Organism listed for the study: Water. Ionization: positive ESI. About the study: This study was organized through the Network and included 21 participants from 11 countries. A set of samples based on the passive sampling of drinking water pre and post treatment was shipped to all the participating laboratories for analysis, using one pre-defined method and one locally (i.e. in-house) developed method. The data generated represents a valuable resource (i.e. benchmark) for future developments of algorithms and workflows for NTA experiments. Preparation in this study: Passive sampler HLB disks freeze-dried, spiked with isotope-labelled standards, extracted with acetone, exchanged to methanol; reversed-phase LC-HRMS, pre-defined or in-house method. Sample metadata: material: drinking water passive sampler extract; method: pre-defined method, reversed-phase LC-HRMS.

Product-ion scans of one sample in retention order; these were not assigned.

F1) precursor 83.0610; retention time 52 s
55.0550 (8), 56.0504 (38), 77.9686 (2), 83.0610 (100)

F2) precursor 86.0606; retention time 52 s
68.0251 (7), 68.0502 (3), 69.0342 (7), 69.0706 (2), 86.0606 (100)

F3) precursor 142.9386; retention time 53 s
55.0551 (19), 58.0660 (100), 98.0602 (7)

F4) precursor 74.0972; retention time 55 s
56.0504 (70), 57.0456 (10), 57.0708 (5), 58.0296 (4), 74.0972 (100)

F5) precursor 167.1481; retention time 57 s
56.9658 (9), 84.9603 (100), 102.9706 (12), 105.0339 (18), 110.0906 (7), 121.0825 (8), 134.0902 (12), 136.1056 (17), 167.1480 (24)

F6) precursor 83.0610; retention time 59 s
53.0031 (8), 56.0504 (35), 57.0456 (10), 68.0502 (100), 69.0343 (30), 69.0706 (19)

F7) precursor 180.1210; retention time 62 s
73.0847 (3), 80.0501 (71), 81.0564 (5), 101.0793 (19), 180.1210 (100)

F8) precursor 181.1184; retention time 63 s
80.0501 (100), 81.0565 (6), 101.0792 (26)

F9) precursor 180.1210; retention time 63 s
80.0501 (93), 81.0532 (100), 82.0599 (6), 101.0793 (26), 102.0825 (25), 113.9637 (4), 147.0627 (8)

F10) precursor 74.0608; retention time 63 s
56.0504 (14), 74.0608 (100)

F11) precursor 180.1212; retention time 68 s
80.0501 (64), 81.0564 (4), 101.0794 (17), 180.1210 (100)

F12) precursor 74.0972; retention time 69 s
56.0504 (71), 57.0707 (3), 74.0972 (100)
